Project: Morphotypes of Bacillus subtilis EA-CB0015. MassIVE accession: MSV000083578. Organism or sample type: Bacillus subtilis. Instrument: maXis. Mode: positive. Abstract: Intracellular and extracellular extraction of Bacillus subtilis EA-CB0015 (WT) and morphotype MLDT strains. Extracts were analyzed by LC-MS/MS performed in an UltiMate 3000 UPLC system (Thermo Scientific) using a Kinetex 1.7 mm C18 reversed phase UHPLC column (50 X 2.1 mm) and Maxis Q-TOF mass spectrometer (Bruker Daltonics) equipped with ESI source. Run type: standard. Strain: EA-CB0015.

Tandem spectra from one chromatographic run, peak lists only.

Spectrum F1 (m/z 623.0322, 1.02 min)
- vs (70-100%): 540.0069
- s (30-70%): 393.9697; 477.9911; 623.0318
- m (10-30%): 331.9526; 351.9627; 413.9777; 415.9710; 455.9865; 457.9841; 475.9952; 558.0165
- w (0-10%): 204.9743; 245.9410; 289.9434; 291.9398; 329.9589; 541.0045

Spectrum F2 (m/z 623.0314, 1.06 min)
- vs (70-100%): 540.0053; 623.0312
- s (30-70%): 477.9887; 558.0156
- m (10-30%): 331.9539; 393.9698; 413.9760; 415.9692; 455.9871; 475.9917; 541.0057
- w (0-10%): 245.9370; 289.9432; 333.9496; 351.9589; 373.9635; 457.9817; 478.9843

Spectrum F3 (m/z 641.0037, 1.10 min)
- vs (70-100%): 602.0233
- m (10-30%): 518.0057; 603.0246
- w (0-10%): 204.0623; 276.0891; 366.8567; 389.9076; 455.1805; 502.8834; 525.0374; 534.8531; 540.0040; 601.9067; 602.8878; 641.0120

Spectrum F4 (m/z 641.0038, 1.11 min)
- vs (70-100%): 602.0239
- m (10-30%): 540.0089; 603.0292
- w (0-10%): 195.0220; 217.0494; 306.9338; 330.9961; 384.8358; 413.2654; 416.7855; 417.9737; 481.9546; 491.5170; 581.6804; 582.0029; 601.9368; 633.0379

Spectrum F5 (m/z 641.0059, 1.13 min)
- vs (70-100%): 602.0198
- m (10-30%): 582.0164; 601.9488; 603.0294
- w (0-10%): 186.9742; 243.0624; 331.9403; 371.9560; 373.8596; 444.9958; 455.8233; 456.0101; 477.9767; 540.0012; 562.0068; 580.1593; 615.0682; 623.0424

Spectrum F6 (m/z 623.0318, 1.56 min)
- vs (70-100%): 540.0059; 623.0320
- s (30-70%): 477.9887; 558.0161
- m (10-30%): 331.9525; 393.9698; 413.9754; 415.9719; 455.9867; 475.9934; 541.0089
- w (0-10%): 269.9368; 289.9434; 290.9266; 351.9594; 353.9541; 373.9639; 457.9819

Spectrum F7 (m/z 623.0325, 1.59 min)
- vs (70-100%): 540.0051; 623.0313
- s (30-70%): 477.9883; 558.0153
- m (10-30%): 331.9519; 393.9700; 413.9763; 415.9719; 455.9875; 475.9925; 541.0088
- w (0-10%): 289.9441; 329.9572; 351.9586; 353.9562; 373.9659; 457.9836; 478.9874

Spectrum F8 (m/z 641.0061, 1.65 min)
- vs (70-100%): 602.0236
- s (30-70%): 582.0231
- m (10-30%): 518.0007; 539.9985; 581.9753; 603.0164; 641.0020
- w (0-10%): 167.9968; 204.9670; 357.9855; 461.0106; 477.9983; 480.9363; 486.7990; 545.5618; 583.0215; 619.8907

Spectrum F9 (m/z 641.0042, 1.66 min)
- vs (70-100%): 602.0254
- w (0-10%): 295.0147; 310.9676; 346.9269; 375.9824; 416.9619; 455.9291; 518.0206; 521.7799; 540.0057; 542.0145; 551.9711; 562.0253; 582.0149; 595.9442; 603.0266; 617.9664; 622.0482

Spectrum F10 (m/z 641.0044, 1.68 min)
- vs (70-100%): 602.0211
- m (10-30%): 538.0165; 540.0096; 582.0226; 603.0375
- w (0-10%): 101.0606; 312.9236; 393.9660; 415.9693; 431.9963; 457.9755; 477.9949; 480.8186; 518.0129; 581.9623; 583.0173; 599.0567; 622.0161

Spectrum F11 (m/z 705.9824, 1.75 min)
- vs (70-100%): 644.0140
- s (30-70%): 602.0216; 705.9818
- m (10-30%): 622.0353; 644.9982
- w (0-10%): 330.9376; 442.7211; 442.8335; 517.9995; 541.0089; 562.0143; 573.9791; 582.0116; 593.3052; 603.0164; 641.0027; 645.6321; 685.9807

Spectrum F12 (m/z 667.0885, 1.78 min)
- vs (70-100%): 622.0253
- m (10-30%): 540.0062; 623.0304
- w (0-10%): 152.9782; 175.0359; 223.0685; 311.9554; 348.8524; 388.8004; 477.9945; 558.0115; 582.0073; 602.0386; 603.0510; 622.9850

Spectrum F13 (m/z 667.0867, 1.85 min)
- vs (70-100%): 622.0309
- m (10-30%): 540.0209; 623.0391
- w (0-10%): 233.1130; 287.9368; 313.8638; 393.9659; 427.0497; 458.0069; 516.9125; 582.9298; 621.9443; 622.5608; 622.9547

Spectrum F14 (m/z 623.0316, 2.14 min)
- vs (70-100%): 540.0053; 623.0316
- s (30-70%): 477.9887; 558.0164
- m (10-30%): 331.9522; 351.9598; 393.9693; 413.9758; 415.9725; 455.9874; 475.9925; 541.0093
- w (0-10%): 289.9427; 291.9399; 333.9491; 353.9540; 457.9822; 478.9868

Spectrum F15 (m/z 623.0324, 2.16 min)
- vs (70-100%): 540.0052; 623.0315
- s (30-70%): 477.9887; 558.0162
- m (10-30%): 331.9529; 393.9695; 413.9767; 415.9717; 455.9849; 475.9922; 541.0104
- w (0-10%): 269.9376; 287.9476; 289.9424; 291.9392; 351.9580; 395.9654; 457.9826

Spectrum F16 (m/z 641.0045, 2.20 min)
- vs (70-100%): 602.0218
- m (10-30%): 582.0125; 603.0167
- w (0-10%): 129.9592; 393.9823; 431.9297; 475.9990; 540.0070; 546.8193; 580.1895; 600.9608; 603.0977

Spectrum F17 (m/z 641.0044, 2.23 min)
- vs (70-100%): 602.0220
- m (10-30%): 603.0181
- w (0-10%): 314.9921; 412.9661; 475.9883; 481.8012; 517.9182; 521.0064; 538.0141; 540.0007; 617.9785; 631.0132

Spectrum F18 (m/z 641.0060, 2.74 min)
- vs (70-100%): 602.0274
- m (10-30%): 540.0005; 582.0152
- w (0-10%): 253.0519; 308.7615; 433.9793; 455.9740; 521.8798; 540.7910; 602.1657; 603.0283; 622.0086; 637.9836

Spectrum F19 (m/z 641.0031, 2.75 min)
- vs (70-100%): 602.0173
- m (10-30%): 540.0006; 603.0286; 641.0078
- w (0-10%): 289.9934; 392.9607; 393.9101; 393.9647; 455.9848; 517.9986; 538.0085; 541.9963; 579.4036; 581.9905; 601.9334; 618.0267; 622.0337; 637.9956

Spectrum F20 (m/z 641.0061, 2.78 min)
- vs (70-100%): 602.0189
- m (10-30%): 517.9988; 603.0226; 641.0024
- w (0-10%): 149.9428; 169.0289; 205.0354; 270.0042; 310.9938; 339.1691; 373.9077; 433.9822; 435.9823; 468.9070; 519.0231; 539.9976; 582.0118; 637.9687

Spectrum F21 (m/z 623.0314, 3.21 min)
- vs (70-100%): 540.0058; 623.0318
- s (30-70%): 477.9880; 558.0173
- m (10-30%): 331.9531; 393.9695; 413.9764; 415.9711; 455.9870; 475.9933; 541.0091
- w (0-10%): 287.9465; 289.9427; 333.9501; 351.9596; 353.9550; 373.9636; 457.9822

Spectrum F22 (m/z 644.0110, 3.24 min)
- vs (70-100%): 602.0222
- s (30-70%): 644.0123
- m (10-30%): 603.0209
- w (0-10%): 98.9750; 201.0198; 248.9754; 289.9889; 298.0049; 312.0179; 401.2525; 415.9775; 517.9929; 539.9979; 562.0069; 618.0051; 622.0229; 639.9783; 640.9799

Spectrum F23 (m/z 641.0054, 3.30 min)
- vs (70-100%): 602.0277
- m (10-30%): 582.0187; 603.0212
- w (0-10%): 306.0138; 313.2151; 384.2397; 390.9815; 435.0464; 499.9903; 518.9910; 520.0056; 526.8277; 538.0284; 539.9990; 563.0228; 619.9567; 622.0212; 641.0081

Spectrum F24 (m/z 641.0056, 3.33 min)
- vs (70-100%): 602.0225
- s (30-70%): 603.0308
- m (10-30%): 455.9948; 582.0286
- w (0-10%): 110.0790; 179.0531; 196.9745; 211.9756; 233.8789; 329.1355; 353.8193; 394.9829; 395.9271; 447.1791; 540.0073

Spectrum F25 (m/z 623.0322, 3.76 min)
- vs (70-100%): 540.0061; 623.0314
- s (30-70%): 477.9887; 558.0153
- m (10-30%): 331.9531; 393.9701; 413.9751; 415.9721; 455.9871; 475.9920; 541.0095
- w (0-10%): 289.9438; 311.9475; 333.9489; 351.9590; 353.9550; 373.9640; 457.9826

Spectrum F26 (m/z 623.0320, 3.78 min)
- vs (70-100%): 540.0060; 623.0321
- s (30-70%): 477.9891; 558.0165
- m (10-30%): 331.9533; 393.9693; 413.9741; 415.9724; 455.9878; 475.9929; 541.0090
- w (0-10%): 289.9427; 290.9278; 291.9370; 333.9471; 351.9592; 457.9826; 478.9881

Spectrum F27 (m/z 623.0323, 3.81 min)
- vs (70-100%): 540.0058; 623.0318
- s (30-70%): 477.9894; 558.0172
- m (10-30%): 331.9531; 351.9605; 393.9690; 413.9761; 415.9723; 455.9866; 475.9930; 541.0084
- w (0-10%): 269.9371; 289.9414; 353.9563; 395.9655; 457.9828; 478.9879

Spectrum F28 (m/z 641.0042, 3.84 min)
- vs (70-100%): 602.0229
- m (10-30%): 518.0021; 539.9948; 601.9631; 603.0300; 604.0302; 621.0933
- w (0-10%): 198.0874; 245.0777; 393.9721; 443.0522; 474.9973; 537.9155; 566.0103; 618.2443

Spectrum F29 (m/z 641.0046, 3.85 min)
- vs (70-100%): 602.0239
- m (10-30%): 470.6805; 540.0011; 582.0135; 603.0438; 605.1001; 641.0046
- w (0-10%): 183.0991; 189.1347; 304.9323; 361.0216; 396.9673; 450.0820; 456.0096; 538.0109; 601.9471; 622.0250; 624.9709

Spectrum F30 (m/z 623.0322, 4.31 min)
- vs (70-100%): 540.0073; 623.0335
- s (30-70%): 477.9893; 558.0175
- m (10-30%): 331.9532; 393.9720; 413.9774; 415.9734; 455.9878; 475.9942; 541.0106
- w (0-10%): 289.9443; 329.9597; 351.9606; 353.9564; 395.9659; 457.9841; 478.9872

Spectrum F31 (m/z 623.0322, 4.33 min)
- vs (70-100%): 540.0063; 623.0323
- s (30-70%): 477.9888; 558.0170
- m (10-30%): 331.9525; 393.9693; 413.9757; 415.9731; 455.9868; 475.9934; 541.0078
- w (0-10%): 269.9363; 289.9438; 333.9476; 351.9597; 395.9652; 457.9830; 478.9871

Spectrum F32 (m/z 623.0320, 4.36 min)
- vs (70-100%): 540.0063; 623.0340
- s (30-70%): 477.9902; 558.0166
- m (10-30%): 331.9534; 393.9693; 413.9776; 415.9731; 455.9865; 475.9932; 541.0097
- w (0-10%): 287.9472; 289.9437; 329.9571; 351.9587; 353.9563; 373.9633; 457.9831

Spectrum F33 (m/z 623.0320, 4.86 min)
- vs (70-100%): 540.0059; 623.0323
- s (30-70%): 477.9898; 558.0156
- m (10-30%): 331.9531; 393.9703; 413.9777; 415.9709; 455.9871; 475.9926; 541.0095
- w (0-10%): 289.9431; 329.9573; 351.9586; 352.9448; 353.9556; 457.9816; 478.9921

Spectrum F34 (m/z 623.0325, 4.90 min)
- vs (70-100%): 540.0065; 623.0320
- s (30-70%): 477.9884; 558.0165
- m (10-30%): 331.9536; 393.9698; 413.9765; 415.9715; 455.9867; 475.9927; 541.0082
- w (0-10%): 125.9951; 289.9443; 351.9584; 353.9552; 395.9647; 457.9819; 478.9906

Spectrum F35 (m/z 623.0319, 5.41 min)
- vs (70-100%): 540.0060; 623.0329
- s (30-70%): 477.9895; 558.0172
- m (10-30%): 331.9535; 393.9702; 413.9758; 415.9720; 455.9874; 475.9928; 541.0096
- w (0-10%): 269.9386; 289.9434; 291.9376; 351.9613; 353.9552; 457.9839; 559.0212

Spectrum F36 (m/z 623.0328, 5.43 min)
- vs (70-100%): 540.0060; 623.0333
- s (30-70%): 477.9897; 558.0170
- m (10-30%): 331.9538; 351.9581; 393.9698; 413.9754; 415.9721; 455.9853; 475.9927; 541.0083
- w (0-10%): 287.9477; 289.9430; 290.9269; 329.9575; 373.9641; 457.9844

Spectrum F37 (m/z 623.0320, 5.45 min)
- vs (70-100%): 540.0060; 623.0323
- s (30-70%): 477.9888; 558.0170
- m (10-30%): 331.9529; 393.9697; 413.9751; 415.9732; 455.9862; 475.9922; 541.0099
- w (0-10%): 287.9489; 289.9432; 351.9584; 353.9564; 395.9655; 457.9833; 478.9929

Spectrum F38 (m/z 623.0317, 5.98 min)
- vs (70-100%): 540.0052; 623.0326
- s (30-70%): 477.9893; 558.0164
- m (10-30%): 331.9525; 393.9699; 413.9760; 415.9735; 455.9880; 475.9930; 541.0081
- w (0-10%): 287.9468; 289.9435; 351.9586; 353.9563; 373.9647; 395.9637; 457.9823

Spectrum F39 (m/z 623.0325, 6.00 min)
- vs (70-100%): 540.0043; 623.0306
- s (30-70%): 477.9872; 558.0149
- m (10-30%): 331.9544; 351.9580; 393.9695; 413.9758; 415.9713; 455.9866; 475.9928; 541.0104
- w (0-10%): 289.9430; 290.9294; 353.9575; 373.9672; 395.9648; 457.9816

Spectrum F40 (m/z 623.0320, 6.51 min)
- vs (70-100%): 540.0057; 623.0320
- s (30-70%): 477.9882; 558.0151
- m (10-30%): 331.9529; 351.9586; 393.9693; 413.9764; 415.9718; 455.9864; 475.9940; 541.0082
- w (0-10%): 269.9377; 287.9488; 289.9436; 291.9384; 353.9547; 457.9822

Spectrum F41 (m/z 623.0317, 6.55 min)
- vs (70-100%): 540.0052; 623.0320
- s (30-70%): 477.9897; 558.0159
- m (10-30%): 331.9540; 393.9688; 413.9755; 415.9719; 455.9868; 475.9930; 541.0091
- w (0-10%): 287.9460; 289.9421; 290.9279; 351.9582; 353.9572; 457.9847; 478.9842

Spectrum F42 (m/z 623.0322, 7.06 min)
- vs (70-100%): 540.0058; 623.0321
- s (30-70%): 477.9897
- m (10-30%): 393.9711; 413.9766; 415.9706; 455.9881; 475.9938; 541.0074; 558.0184
- w (0-10%): 287.9479; 289.9423; 331.9532; 351.9589; 373.9648; 395.9642; 457.9817; 478.9898

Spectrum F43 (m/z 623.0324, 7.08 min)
- vs (70-100%): 540.0062; 623.0329
- s (30-70%): 477.9876; 558.0163
- m (10-30%): 331.9522; 393.9696; 413.9754; 415.9713; 455.9876; 475.9933; 541.0074
- w (0-10%): 269.9382; 289.9433; 329.9577; 351.9588; 353.9556; 395.9657; 457.9825

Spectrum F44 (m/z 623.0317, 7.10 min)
- vs (70-100%): 540.0056; 623.0320
- s (30-70%): 477.9885; 558.0165
- m (10-30%): 331.9531; 351.9585; 393.9689; 413.9764; 415.9717; 455.9868; 475.9934; 541.0089
- w (0-10%): 289.9430; 290.9282; 353.9571; 373.9628; 457.9868; 478.9898

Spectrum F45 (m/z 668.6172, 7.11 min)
- vs (70-100%): 283.2623; 311.2933
- s (30-70%): 622.0296
- w (0-10%): 135.0067; 164.9301; 181.0843; 253.8920; 284.2609; 306.1159; 311.2347; 312.2561; 358.3185; 367.1664; 446.6772; 481.3826; 504.4132; 624.0136; 624.0540

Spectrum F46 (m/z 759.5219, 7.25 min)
- vs (70-100%): 195.0059
- m (10-30%): 197.0153; 565.5093
- w (0-10%): 123.1241; 124.0488; 137.0750; 158.0910; 184.0744; 201.0328; 262.9003; 446.9345; 587.0021; 587.5307

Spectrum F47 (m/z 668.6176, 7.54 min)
- vs (70-100%): 283.2637; 311.2941
- m (10-30%): 284.2671; 312.2957; 622.0385
- w (0-10%): 209.0072; 210.0830; 217.1566; 249.1427; 313.2912; 353.9588; 393.9811; 395.9343; 429.1975; 433.9719; 540.0033; 623.0137; 668.6114

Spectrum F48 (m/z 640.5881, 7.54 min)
- vs (70-100%): 283.2589
- s (30-70%): 255.2343
- m (10-30%): 284.2652; 311.2932
- w (0-10%): 151.0843; 184.8992; 195.0551; 211.1344; 222.1575; 247.1798; 256.2436; 256.8148; 282.0260; 305.1354; 333.8705; 339.1683; 355.2332; 462.3536

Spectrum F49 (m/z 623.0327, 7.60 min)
- vs (70-100%): 540.0057; 623.0311
- s (30-70%): 477.9885; 558.0179
- m (10-30%): 331.9518; 351.9590; 393.9705; 413.9740; 415.9730; 455.9866; 475.9936; 541.0085
- w (0-10%): 289.9446; 290.9259; 329.9579; 353.9553; 395.9673; 457.9814

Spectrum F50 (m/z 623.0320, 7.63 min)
- vs (70-100%): 540.0058; 623.0319
- s (30-70%): 477.9882; 558.0166
- m (10-30%): 331.9540; 393.9706; 413.9764; 415.9721; 455.9880; 475.9928; 541.0061
- w (0-10%): 289.9429; 291.9384; 329.9540; 351.9605; 373.9616; 457.9861; 478.9836

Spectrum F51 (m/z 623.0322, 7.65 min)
- vs (70-100%): 540.0057; 623.0320
- s (30-70%): 477.9879; 558.0161
- m (10-30%): 331.9542; 351.9585; 393.9699; 413.9747; 415.9737; 455.9879; 475.9912; 541.0074
- w (0-10%): 269.9387; 287.9491; 289.9433; 329.9563; 395.9683; 457.9806

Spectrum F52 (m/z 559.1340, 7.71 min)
- vs (70-100%): 559.1313
- m (10-30%): 223.0608; 267.9967; 287.0081; 301.0609
- w (0-10%): 107.9696; 135.0460; 167.9910; 224.0636; 225.0470; 225.0721; 227.0335; 281.0377; 299.0647; 305.0086; 317.8178; 355.0692; 467.0695

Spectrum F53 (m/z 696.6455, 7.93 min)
- vs (70-100%): 311.2959
- m (10-30%): 283.2677; 311.2337; 696.6400
- w (0-10%): 131.0736; 164.9391; 242.8434; 257.1619; 267.0872; 311.1883; 311.2105; 312.3094; 313.2935; 337.1140; 360.7545; 421.9508; 427.1075; 671.6203

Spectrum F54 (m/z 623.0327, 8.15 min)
- vs (70-100%): 540.0051; 623.0318
- s (30-70%): 477.9888; 558.0157
- m (10-30%): 331.9543; 393.9698; 413.9754; 415.9703; 455.9857; 475.9927; 541.0070
- w (0-10%): 269.9356; 289.9422; 290.9272; 292.9221; 351.9586; 373.9637; 457.9822

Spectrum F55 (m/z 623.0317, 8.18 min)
- vs (70-100%): 540.0054; 623.0319
- s (30-70%): 477.9876; 558.0162
- m (10-30%): 331.9529; 393.9694; 413.9756; 415.9723; 455.9858; 475.9930
- w (0-10%): 269.9398; 289.9418; 333.9454; 351.9586; 373.9641; 395.9659; 457.9818; 541.0082

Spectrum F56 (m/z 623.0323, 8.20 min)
- vs (70-100%): 540.0054; 623.0324
- s (30-70%): 477.9889; 558.0164
- m (10-30%): 331.9528; 393.9686; 413.9755; 415.9716; 455.9861; 475.9926; 541.0089
- w (0-10%): 287.9459; 289.9424; 290.9286; 333.9475; 351.9596; 457.9835; 559.0212

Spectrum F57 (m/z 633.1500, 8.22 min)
- vs (70-100%): 633.1516
- m (10-30%): 223.0639; 299.0633; 356.0726; 357.0650; 361.0259
- w (0-10%): 225.0553; 285.0087; 286.0155; 286.9815; 287.0045; 288.0164; 300.0578; 301.0642; 302.0578; 355.0703; 358.0636; 631.4910

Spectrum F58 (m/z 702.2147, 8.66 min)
- vs (70-100%): 299.0612; 355.0695
- s (30-70%): 223.0659; 285.0106; 356.0720; 359.0256
- m (10-30%): 167.0554; 224.0651; 225.0441; 266.9998; 281.0491; 300.0618; 301.0571; 303.0182; 357.0704; 360.0242; 373.0852; 429.0850

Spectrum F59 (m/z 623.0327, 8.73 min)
- vs (70-100%): 540.0066; 623.0319
- s (30-70%): 477.9893; 558.0184
- m (10-30%): 331.9540; 351.9586; 393.9690; 413.9755; 415.9727; 455.9879; 475.9935; 541.0085
- w (0-10%): 289.9438; 291.9395; 391.9751; 395.9672; 457.9820; 478.9867

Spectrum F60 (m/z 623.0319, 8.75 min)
- vs (70-100%): 540.0063; 623.0322
- s (30-70%): 477.9886; 558.0176
- m (10-30%): 331.9550; 351.9594; 393.9697; 413.9764; 415.9723; 455.9861; 475.9939; 541.0100
- w (0-10%): 287.9454; 289.9419; 333.9494; 395.9650; 457.9825; 478.9827
